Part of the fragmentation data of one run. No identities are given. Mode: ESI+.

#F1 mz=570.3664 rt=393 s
121.102  23 | 155.069  28 |
167.114  24 | 183.065  27 |
261.140  25 | 285.138  23 |
288.212  29 | 291.092  23 |
311.257  42 | 323.066  23 |
323.175  24 | 323.206  35 |
323.814  24 | 331.039  24 |
337.114  24 | 365.180  25 |
388.246  32 | 410.760  24 |
542.225  26 | 553.414  26 |
555.356  27 | 566.372  26 |
567.360  28 | 567.387  80 |
567.579  24 | 568.356  37 |
568.395  50 | 570.366  999

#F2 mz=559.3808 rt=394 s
149.098  41 | 161.087  42 |
165.086  41 | 166.091  49 |
189.166  41 | 191.058  41 |
223.068  43 | 249.189  50 |
267.164  41 | 297.180  46 |
311.257  103 | 317.167  54 |
320.210  43 | 332.187  60 |
339.250  52 | 366.093  43 |
419.238  60 | 485.310  71 |
501.335  80 | 516.261  42 |
519.505  41 | 526.342  61 |
526.841  55 | 539.382  49 |
556.394  73 | 556.843  67 |
557.369  226 | 559.381  999

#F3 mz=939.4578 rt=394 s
87.949  120 | 173.099  114 |
180.070  114 | 209.123  135 |
221.189  118 | 238.153  110 |
250.127  110 | 251.121  143 |
299.212  114 | 307.155  218 |
331.197  120 | 349.199  147 |
365.189  158 | 374.213  112 |
379.173  152 | 381.195  133 |
399.311  127 | 437.217  127 |
438.219  116 | 439.235  185 |
487.299  160 | 491.329  131 |
795.409  262 | 867.417  247 |
868.443  122 | 935.562  116 |
937.594  287 | 939.455  999

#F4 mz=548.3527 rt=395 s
93.069  18 | 103.043  17 |
171.085  17 | 178.084  18 |
185.140  21 | 219.137  24 |
221.147  17 | 227.139  17 |
243.170  24 | 251.134  20 |
259.205  26 | 261.109  36 |
277.137  21 | 281.162  19 |
285.789  17 | 289.171  18 |
311.254  23 | 316.180  21 |
323.190  19 | 489.309  17 |
491.872  18 | 545.347  89 |
545.403  38 | 545.871  24 |
546.347  83 | 546.395  26 |
546.543  19 | 548.353  999

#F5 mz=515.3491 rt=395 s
107.087  45 | 109.099  41 |
120.095  44 | 147.007  44 |
151.047  44 | 181.048  55 |
188.098  55 | 189.111  49 |
191.096  57 | 244.123  45 |
245.182  45 | 275.255  53 |
285.176  47 | 287.156  74 |
309.203  44 | 319.224  51 |
333.186  73 | 347.219  57 |
352.718  53 | 377.213  101 |
412.923  43 | 471.279  55 |
479.366  45 | 499.349  69 |
506.524  48 | 512.338  44 |
512.348  96 | 513.347  999

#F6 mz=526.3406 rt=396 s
133.096  14 | 140.082  14 |
145.099  13 | 154.112  14 |
173.094  13 | 195.148  13 |
209.123  13 | 223.124  13 |
286.156  14 | 290.830  13 |
311.260  14 | 325.168  14 |
329.209  16 | 331.129  14 |
355.223  16 | 366.017  14 |
387.249  44 | 413.270  20 |
431.276  13 | 432.952  13 |
492.336  17 | 511.342  18 |
523.324  18 | 523.374  18 |
524.309  18 | 524.348  18 |
524.421  14 | 526.339  999

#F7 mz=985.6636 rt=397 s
113.117  31 | 135.079  28 |
153.053  24 | 153.092  33 |
159.115  42 | 184.078  34 |
249.112  42 | 283.120  28 |
330.109  26 | 332.723  27 |
335.199  26 | 362.196  28 |
391.375  25 | 395.248  32 |
405.185  31 | 405.318  26 |
427.316  26 | 457.832  26 |
545.285  30 | 620.382  25 |
645.363  34 | 659.386  35 |
691.430  26 | 703.361  25 |
981.635  27 | 982.552  26 |
983.558  31 | 985.664  999

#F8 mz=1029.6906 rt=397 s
161.112  103 | 181.127  117 |
226.156  105 | 227.131  234 |
231.133  111 | 233.077  122 |
242.153  115 | 261.104  117 |
309.079  117 | 438.327  111 |
448.253  115 | 479.305  149 |
529.358  134 | 537.318  105 |
552.331  115 | 563.384  197 |
590.411  105 | 631.421  126 |
699.559  105 | 701.438  105 |
703.477  107 | 708.338  111 |
747.456  115 | 953.614  134 |
1025.649  115 | 1026.594  124 |
1027.609  191 | 1029.690  999

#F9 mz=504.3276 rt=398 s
137.065  19 | 151.118  18 |
185.154  18 | 190.144  20 |
193.117  18 | 197.114  18 |
217.109  18 | 231.165  18 |
233.111  24 | 235.129  19 |
273.178  87 | 274.181  43 |
274.761  19 | 283.130  18 |
286.152  19 | 291.197  18 |
293.208  41 | 374.357  21 |
375.240  18 | 450.243  18 |
459.282  23 | 485.370  19 |
501.320  31 | 501.365  44 |
502.313  18 | 502.361  19 |
502.399  33 | 504.327  999

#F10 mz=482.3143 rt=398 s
151.115  32 | 161.131  20 |
163.154  17 | 165.130  21 |
175.106  22 | 175.147  20 |
181.050  17 | 187.144  25 |
189.171  25 | 197.080  39 |
203.104  22 | 233.180  16 |
235.121  19 | 254.184  16 |
255.813  16 | 265.103  16 |
285.242  34 | 327.672  18 |
357.235  23 | 359.224  17 |
407.313  17 | 463.322  20 |
467.345  24 | 479.313  26 |
480.310  37 | 480.328  47 |
480.393  22 | 482.315  999

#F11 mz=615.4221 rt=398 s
123.043  89 | 135.119  91 |
145.102  170 | 151.110  141 |
159.117  144 | 177.120  107 |
183.084  95 | 189.102  112 |
259.173  105 | 267.163  108 |
287.163  112 | 303.184  91 |
307.127  98 | 319.141  96 |
319.232  119 | 321.175  119 |
327.225  95 | 345.209  115 |
384.289  101 | 386.219  101 |
420.253  138 | 492.371  91 |
527.335  95 | 580.370  132 |
595.401  105 | 612.396  107 |
613.392  205 | 615.420  999

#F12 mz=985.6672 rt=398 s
132.055  115 | 142.942  96 |
167.090  97 | 227.123  94 |
233.265  94 | 241.142  101 |
273.186  104 | 307.203  101 |
325.125  99 | 325.193  123 |
399.233  123 | 404.149  96 |
412.774  97 | 463.306  140 |
473.225  108 | 503.287  115 |
503.328  116 | 519.319  104 |
542.322  108 | 555.356  135 |
584.363  125 | 653.446  111 |
928.585  104 | 969.623  108 |
981.626  103 | 983.554  133 |
983.642  115 | 985.663  999

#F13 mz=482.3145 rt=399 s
57.980  20 | 95.085  44 |
123.115  21 | 125.098  19 |
144.088  19 | 171.110  30 |
221.130  20 | 225.074  22 |
233.186  43 | 262.107  21 |
271.173  21 | 286.260  19 |
293.219  27 | 297.217  22 |
320.192  19 | 329.254  28 |
365.273  30 | 377.125  20 |
388.834  23 | 427.216  29 |
428.125  21 | 434.294  20 |
435.248  23 | 479.295  21 |
479.351  32 | 480.330  31 |
480.375  24 | 482.314  999

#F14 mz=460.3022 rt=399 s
81.960  12 | 109.030  13 |
109.064  13 | 121.106  13 |
155.074  14 | 180.105  14 |
193.153  13 | 211.208  11 |
213.111  22 | 221.189  11 |
232.134  14 | 251.207  12 |
301.963  13 | 303.077  12 |
335.409  12 | 359.231  12 |
389.101  12 | 395.256  12 |
397.370  13 | 421.191  12 |
422.314  12 | 441.380  11 |
454.443  13 | 457.273  12 |
457.340  11 | 460.302  999

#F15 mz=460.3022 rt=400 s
95.089  26 | 121.104  20 |
125.064  23 | 150.139  20 |
153.087  23 | 158.103  40 |
163.113  21 | 175.094  43 |
181.128  22 | 184.076  20 |
213.126  28 | 219.183  20 |
223.069  23 | 231.124  21 |
239.198  23 | 248.121  20 |
265.081  20 | 285.238  44 |
286.241  33 | 291.079  21 |
435.028  21 | 438.953  24 |
441.308  36 | 442.319  26 |
457.300  27 | 457.344  34 |
458.366  23 | 460.301  999

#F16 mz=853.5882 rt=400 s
151.116  7 | 170.091  8 |
191.105  8 | 205.086  7 |
227.132  8 | 229.139  8 |
243.185  8 | 303.136  8 |
309.167  12 | 331.199  14 |
352.241  8 | 353.224  8 |
415.271  12 | 427.203  10 |
436.257  8 | 440.270  9 |
441.268  8 | 504.139  8 |
523.366  7 | 574.303  14 |
688.470  10 | 719.044  8 |
743.966  8 | 833.515  7 |
849.510  8 | 850.485  8 |
851.545  14 | 853.587  999

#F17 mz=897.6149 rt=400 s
109.066  27 | 124.145  28 |
125.104  29 | 131.081  30 |
149.096  46 | 159.152  27 |
179.177  29 | 225.134  34 |
253.127  28 | 261.149  37 |
277.190  27 | 289.205  27 |
322.213  28 | 435.309  27 |
439.248  38 | 485.336  35 |
511.250  30 | 511.368  27 |
649.899  30 | 681.443  27 |
719.483  32 | 865.911  28 |
876.540  39 | 893.540  32 |
893.635  46 | 895.553  44 |
895.598  48 | 897.613  999

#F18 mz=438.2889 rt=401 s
120.141  15 | 121.060  17 |
145.098  27 | 149.138  16 |
161.136  29 | 167.150  17 |
193.200  17 | 201.156  15 |
207.176  16 | 229.205  17 |
242.144  18 | 248.212  18 |
258.042  16 | 263.207  22 |
274.745  16 | 281.160  18 |
283.174  16 | 295.161  17 |
317.218  18 | 342.148  18 |
420.308  19 | 422.438  16 |
430.272  18 | 435.302  25 |
435.514  16 | 436.318  19 |
436.354  20 | 438.289  999

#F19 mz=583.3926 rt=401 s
129.063  64 | 155.117  76 |
179.148  131 | 205.057  76 |
209.111  71 | 238.089  69 |
252.150  64 | 262.185  80 |
267.161  81 | 305.203  67 |
313.199  64 | 314.228  85 |
317.164  65 | 321.154  71 |
323.235  65 | 355.218  78 |
393.227  77 | 403.279  65 |
416.335  72 | 449.295  83 |
467.264  64 | 484.422  81 |
526.898  68 | 549.346  69 |
580.391  81 | 581.362  235 |
581.440  67 | 583.393  999

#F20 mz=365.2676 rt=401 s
84.012  276 | 106.041  329 |
131.090  368 | 153.023  407 |
157.039  256 | 159.120  329 |
173.139  269 | 173.964  302 |
176.140  276 | 182.888  237 |
193.164  283 | 207.176  243 |
214.111  276 | 217.192  237 |
243.104  256 | 244.110  256 |
247.248  329 | 248.134  269 |
249.037  342 | 249.150  250 |
289.205  237 | 295.126  348 |
300.897  329 | 304.228  250 |
307.225  243 | 319.254  269 |
363.271  296 | 365.269  999

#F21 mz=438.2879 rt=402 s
123.121  37 | 125.108  19 |
155.087  19 | 159.202  20 |
177.123  21 | 189.145  19 |
199.129  20 | 199.152  29 |
201.156  21 | 233.071  20 |
245.193  19 | 287.217  19 |
300.145  22 | 355.270  32 |
363.094  19 | 373.896  25 |
380.186  19 | 395.292  19 |
395.359  19 | 399.319  22 |
405.334  19 | 418.307  24 |
419.255  20 | 421.036  19 |
421.351  22 | 435.302  42 |
435.347  23 | 438.288  999

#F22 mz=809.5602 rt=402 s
154.058  6 | 184.075  37 |
213.128  7 | 289.173  6 |
293.138  5 | 397.255  7 |
407.438  5 | 485.354  6 |
515.258  6 | 572.369  5 |
598.460  5 | 806.779  6 |
807.129  5 | 807.514  6 |
809.560  999

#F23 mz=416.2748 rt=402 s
111.077  48 | 135.116  57 |
149.139  56 | 153.134  48 |
159.082  58 | 159.112  57 |
167.073  59 | 170.896  57 |
173.133  114 | 177.170  59 |
179.180  65 | 189.947  52 |
190.122  49 | 193.175  61 |
194.224  50 | 198.244  62 |
202.177  65 | 213.111  57 |
273.214  58 | 275.328  52 |
295.218  49 | 356.981  55 |
362.158  56 | 382.384  72 |
397.300  83 | 413.760  69 |
414.312  63 | 416.275  999

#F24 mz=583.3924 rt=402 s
121.100  37 | 149.137  35 |
179.140  42 | 201.132  35 |
211.091  62 | 261.109  42 |
282.170  40 | 283.147  38 |
302.209  36 | 307.193  44 |
311.284  58 | 313.274  57 |
317.180  79 | 317.224  47 |
325.138  40 | 325.184  37 |
326.234  38 | 366.238  50 |
376.755  35 | 387.260  53 |
413.340  42 | 429.171  39 |
441.238  71 | 519.370  37 |
580.324  55 | 580.394  81 |
581.359  224 | 583.391  999

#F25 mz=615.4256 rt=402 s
93.071  100 | 108.096  92 |
117.070  98 | 143.102  103 |
151.040  107 | 173.099  103 |
205.200  112 | 207.093  98 |
209.115  94 | 214.140  109 |
215.148  101 | 219.212  98 |
238.122  90 | 247.154  90 |
292.195  92 | 303.146  92 |
317.168  133 | 319.227  92 |
321.171  103 | 350.176  92 |
379.217  92 | 460.504  92 |
496.559  92 | 503.370  92 |
610.143  92 | 612.422  105 |
613.414  247 | 615.419  999

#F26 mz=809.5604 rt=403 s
135.026  8 | 172.080  7 |
184.071  18 | 185.074  14 |
215.110  7 | 247.238  7 |
255.174  10 | 259.170  7 |
277.187  7 | 363.101  7 |
366.136  7 | 391.274  7 |
425.307  8 | 437.253  7 |
465.340  7 | 497.327  10 |
621.431  7 | 766.534  8 |
791.511  8 | 802.231  9 |
805.501  10 | 805.562  7 |
806.503  8 | 806.525  11 |
807.309  7 | 807.502  14 |
807.544  21 | 809.559  999

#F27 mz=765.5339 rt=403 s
123.081  6 | 497.277  6 |
762.457  6 | 762.828  5 |
764.032  5 | 765.534  999

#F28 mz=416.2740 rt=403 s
92.877  122 | 109.103  135 |
114.092  132 | 133.099  164 |
149.142  135 | 151.108  119 |
168.110  138 | 179.102  156 |
180.106  114 | 200.794  114 |
204.039  132 | 243.110  143 |
245.223  125 | 249.178  130 |
268.302  125 | 290.220  122 |
295.062  132 | 295.283  132 |
299.282  122 | 304.241  119 |
316.180  122 | 373.169  130 |
373.288  117 | 384.330  117 |
413.331  208 | 413.780  117 |
414.348  119 | 416.273  999

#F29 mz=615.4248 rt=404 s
57.931  142 | 116.061  149 |
119.092  165 | 122.058  121 |
123.121  133 | 135.121  119 |
159.082  128 | 159.122  126 |
215.147  114 | 229.112  189 |
229.153  119 | 308.847  158 |
309.120  119 | 314.210  116 |
317.176  121 | 333.162  161 |
335.172  116 | 389.305  121 |
402.149  114 | 409.290  114 |
439.322  126 | 501.333  163 |
502.389  116 | 513.314  121 |
585.565  116 | 596.821  121 |
613.382  347 | 615.421  999

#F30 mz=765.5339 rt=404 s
191.100  8 | 419.287  5 |
763.489  15 | 765.535  999

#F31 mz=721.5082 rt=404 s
106.077  5 | 125.142  5 |
149.062  5 | 183.112  7 |
184.049  5 | 204.107  6 |
231.123  5 | 267.120  8 |
319.218  6 | 365.150  5 |
367.183  5 | 415.890  5 |
437.250  7 | 465.338  8 |
466.338  6 | 493.326  6 |
533.332  7 | 545.329  6 |
561.361  5 | 658.448  5 |
671.075  6 | 679.426  6 |
701.463  7 | 703.457  5 |
717.447  8 | 718.494  7 |
719.459  27 | 721.507  999

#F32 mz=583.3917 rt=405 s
137.163  61 | 165.089  54 |
177.096  61 | 183.082  52 |
197.080  53 | 211.091  101 |
227.132  102 | 229.051  61 |
231.062  54 | 236.141  52 |
262.256  64 | 263.200  60 |
267.164  63 | 269.176  57 |
277.122  73 | 314.136  60 |
326.207  60 | 330.666  56 |
360.182  63 | 449.288  57 |
516.274  57 | 523.424  52 |
533.697  52 | 537.120  55 |
565.435  81 | 581.385  339 |
581.842  53 | 583.392  999

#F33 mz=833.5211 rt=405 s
97.990  162 | 145.102  246 |
150.095  159 | 181.077  159 |
184.076  229 | 199.098  167 |
249.143  234 | 271.144  162 |
273.224  156 | 313.274  181 |
333.141  237 | 361.220  184 |
445.186  165 | 450.328  193 |
451.297  176 | 463.266  173 |
465.350  254 | 507.321  220 |
561.352  165 | 573.501  206 |
574.501  240 | 581.382  299 |
595.365  176 | 765.528  999 |
766.536  254 | 830.508  273 |
831.532  480 | 833.516  444

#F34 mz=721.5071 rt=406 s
111.079  6 | 308.190  5 |
401.212  6 | 431.273  6 |
437.236  7 | 465.330  11 |
561.318  5 | 718.454  7 |
719.452  9 | 719.506  7 |
721.507  999

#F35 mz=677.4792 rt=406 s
99.046  5 | 109.068  5 |
152.119  6 | 189.090  8 |
223.136  6 | 225.137  6 |
243.131  8 | 244.121  7 |
273.151  5 | 278.169  5 |
291.186  6 | 303.157  5 |
323.119  6 | 323.245  5 |
348.700  5 | 360.264  6 |
365.137  6 | 368.226  6 |
387.253  6 | 394.220  6 |
558.401  7 | 666.975  6 |
672.920  6 | 674.403  7 |
674.446  6 | 674.831  6 |
675.435  18 | 677.481  999

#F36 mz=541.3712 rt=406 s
105.072  99 | 129.094  125 |
135.137  122 | 137.100  120 |
145.059  99 | 147.111  103 |
151.118  97 | 153.121  106 |
157.078  97 | 157.105  101 |
161.102  99 | 178.130  108 |
187.144  106 | 215.141  129 |
223.181  133 | 238.064  114 |
242.146  114 | 249.127  131 |
271.127  110 | 313.208  101 |
337.207  152 | 404.281  108 |
445.277  139 | 477.356  101 |
481.554  108 | 499.347  146 |
539.372  224 | 541.370  999

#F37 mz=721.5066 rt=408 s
107.086  35 | 123.077  38 |
133.106  34 | 135.077  34 |
161.105  36 | 185.140  34 |
187.082  41 | 212.153  34 |
254.184  37 | 261.170  38 |
319.186  47 | 378.260  34 |
395.738  34 | 409.274  39 |
412.361  43 | 419.242  43 |
463.259  51 | 533.383  42 |
534.183  38 | 561.364  45 |
565.318  60 | 605.425  38 |
663.402  45 | 717.449  41 |
718.451  49 | 718.537  40 |
719.454  146 | 721.507  999

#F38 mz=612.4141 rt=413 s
108.090  55 | 145.104  46 |
167.111  71 | 173.123  59 |
203.051  98 | 247.129  48 |
265.259  45 | 289.151  69 |
296.237  51 | 315.297  48 |
317.168  186 | 319.225  46 |
333.216  72 | 351.226  70 |
357.237  47 | 358.271  46 |
365.133  46 | 400.241  47 |
412.358  49 | 545.423  62 |
569.393  48 | 594.429  49 |
609.383  150 | 609.449  48 |
609.883  48 | 610.318  56 |
610.408  122 | 612.414  999

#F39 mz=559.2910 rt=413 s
95.087  60 | 97.110  67 |
99.080  68 | 109.099  77 |
142.937  130 | 145.104  59 |
164.074  60 | 167.150  59 |
175.112  59 | 185.124  58 |
193.156  91 | 241.130  64 |
261.145  155 | 265.102  72 |
314.274  71 | 319.186  84 |
319.221  115 | 349.267  73 |
439.334  76 | 440.346  58 |
455.359  102 | 479.338  136 |
543.388  62 | 556.381  65 |
557.323  67 | 557.366  112 |
557.399  95 | 559.291  999

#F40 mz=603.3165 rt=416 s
123.085  130 | 144.105  132 |
161.098  191 | 193.047  130 |
210.108  137 | 239.154  130 |
273.230  137 | 287.146  187 |
303.153  161 | 305.180  137 |
317.173  201 | 331.205  156 |
342.655  156 | 347.179  165 |
389.242  132 | 447.299  139 |
483.364  187 | 506.343  144 |
523.358  158 | 563.382  163 |
563.395  213 | 565.350  151 |
566.350  149 | 599.443  168 |
600.451  621 | 601.411  371 |
601.443  446 | 603.316  999

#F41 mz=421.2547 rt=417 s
97.067  999 | 101.067  438 |
107.046  508 | 107.083  517 |
125.056  701 | 126.100  394 |
129.067  447 | 133.099  421 |
135.047  386 | 147.109  386 |
153.055  798 | 160.008  447 |
171.059  464 | 171.135  430 |
172.145  394 | 179.073  447 |
215.182  377 | 227.115  403 |
227.135  447 | 249.110  368 |
271.173  342 | 299.263  430 |
309.133  543 | 359.140  350 |
361.231  955 | 363.263  421 |
419.297  762 | 421.250  911

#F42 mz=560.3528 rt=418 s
151.068  63 | 179.110  77 |
231.147  83 | 235.127  94 |
241.154  63 | 245.141  67 |
251.089  67 | 261.146  247 |
294.207  86 | 303.139  92 |
313.268  93 | 314.735  85 |
351.251  66 | 382.352  66 |
387.173  70 | 412.240  72 |
416.036  66 | 449.348  81 |
502.366  65 | 508.616  67 |
513.949  66 | 520.370  76 |
541.367  81 | 543.376  70 |
552.384  68 | 557.375  234 |
558.366  112 | 560.349  999

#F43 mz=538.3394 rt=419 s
107.003  79 | 111.043  93 |
117.066  76 | 121.100  116 |
139.072  76 | 140.860  86 |
147.131  76 | 153.095  76 |
171.112  76 | 207.125  113 |
237.212  80 | 238.193  77 |
261.159  83 | 293.298  76 |
297.069  90 | 319.218  96 |
342.269  85 | 359.284  77 |
372.874  79 | 388.246  96 |
393.704  88 | 410.797  97 |
495.321  86 | 497.348  76 |
535.371  252 | 536.360  136 |
536.397  227 | 538.338  999

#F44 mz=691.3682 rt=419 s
107.048  38 | 111.045  37 |
121.065  61 | 142.937  41 |
171.148  37 | 239.078  70 |
239.103  51 | 249.156  45 |
292.151  46 | 338.208  37 |
353.219  38 | 378.219  63 |
392.190  38 | 499.372  39 |
508.384  38 | 549.379  44 |
571.419  175 | 572.414  90 |
587.402  59 | 607.418  52 |
629.419  39 | 630.425  39 |
675.403  38 | 676.440  45 |
687.436  46 | 688.466  49 |
689.442  101 | 691.366  999

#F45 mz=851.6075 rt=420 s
109.103  30 | 133.099  18 |
146.112  19 | 159.122  23 |
188.880  22 | 191.105  19 |
192.103  17 | 227.124  35 |
229.126  18 | 283.117  17 |
296.155  17 | 345.197  19 |
369.308  19 | 386.102  17 |
386.212  18 | 389.215  19 |
391.293  19 | 435.364  19 |
447.282  20 | 535.350  18 |
565.366  23 | 589.441  26 |
699.313  19 | 742.345  22 |
847.532  18 | 848.546  25 |
849.550  30 | 851.605  999

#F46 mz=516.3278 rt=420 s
105.068  49 | 109.105  53 |
121.067  57 | 127.154  55 |
179.093  51 | 187.145  79 |
192.188  49 | 193.124  75 |
202.905  55 | 225.110  59 |
249.153  50 | 277.176  51 |
281.253  56 | 314.284  50 |
321.242  76 | 327.233  59 |
371.254  68 | 371.281  60 |
383.306  50 | 389.254  51 |
398.272  49 | 413.340  49 |
456.317  82 | 497.339  60 |
499.355  61 | 513.360  96 |
514.362  184 | 516.328  999

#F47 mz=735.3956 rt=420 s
137.058  34 | 142.942  64 |
151.038  32 | 165.048  32 |
209.820  40 | 265.233  32 |
266.108  33 | 283.116  45 |
310.124  32 | 325.218  38 |
368.361  37 | 390.334  35 |
411.228  32 | 418.226  32 |
451.206  53 | 490.538  35 |
533.380  40 | 543.930  34 |
556.467  45 | 587.333  33 |
615.441  148 | 617.439  43 |
650.923  34 | 693.765  36 |
731.500  40 | 732.443  48 |
733.477  124 | 735.395  999

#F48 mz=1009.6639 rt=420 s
97.065  96 | 138.033  109 |
151.076  95 | 153.139  105 |
163.112  93 | 205.123  91 |
210.114  96 | 213.114  93 |
233.113  114 | 263.099  107 |
276.970  96 | 336.259  111 |
353.200  93 | 522.340  143 |
537.348  123 | 543.356  114 |
583.335  107 | 599.380  93 |
623.378  123 | 735.396  102 |
883.477  98 | 969.611  96 |
989.633  95 | 1005.602  98 |
1006.627  121 | 1007.655  171 |
1007.690  103 | 1009.661  999

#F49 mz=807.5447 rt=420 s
105.082  120 | 145.095  84 |
154.043  89 | 161.127  84 |
184.073  184 | 192.151  84 |
205.126  93 | 261.107  105 |
273.766  92 | 303.202  125 |
331.187  98 | 336.219  92 |
340.296  86 | 359.191  111 |
365.129  84 | 367.207  93 |
516.266  81 | 609.357  116 |
621.433  81 | 649.456  84 |
735.417  164 | 803.502  156 |
803.555  147 | 804.472  149 |
804.516  184 | 804.565  119 |
805.524  360 | 807.543  999

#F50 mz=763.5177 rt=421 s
161.064  40 | 175.146  38 |
177.125  53 | 182.141  44 |
184.074  96 | 186.075  45 |
249.102  47 | 289.154  43 |
331.860  41 | 333.199  78 |
353.166  39 | 401.336  63 |
417.254  47 | 419.194  39 |
423.299  72 | 437.233  52 |
439.418  39 | 481.284  48 |
505.356  56 | 507.280  61 |
508.310  49 | 576.371  39 |
694.440  52 | 701.415  42 |
760.485  75 | 761.473  56 |
761.524  105 | 763.516  999

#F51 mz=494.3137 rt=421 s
96.088  93 | 125.057  96 |
133.104  91 | 163.145  93 |
169.050  146 | 175.111  91 |
183.065  140 | 201.158  88 |
220.214  91 | 221.207  88 |
228.894  88 | 313.273  114 |
319.228  138 | 327.287  122 |
335.234  86 | 337.203  88 |
357.150  95 | 363.211  86 |
380.294  100 | 381.274  308 |
382.271  91 | 396.894  103 |
448.477  98 | 476.354  119 |
479.310  102 | 491.334  202 |
492.338  150 | 494.316  999

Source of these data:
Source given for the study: Homo sapiens
Acquired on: maXis
Preparation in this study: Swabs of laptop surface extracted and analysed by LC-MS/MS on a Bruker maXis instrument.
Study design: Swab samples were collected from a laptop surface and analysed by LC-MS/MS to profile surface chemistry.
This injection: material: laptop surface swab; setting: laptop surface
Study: laptop v3
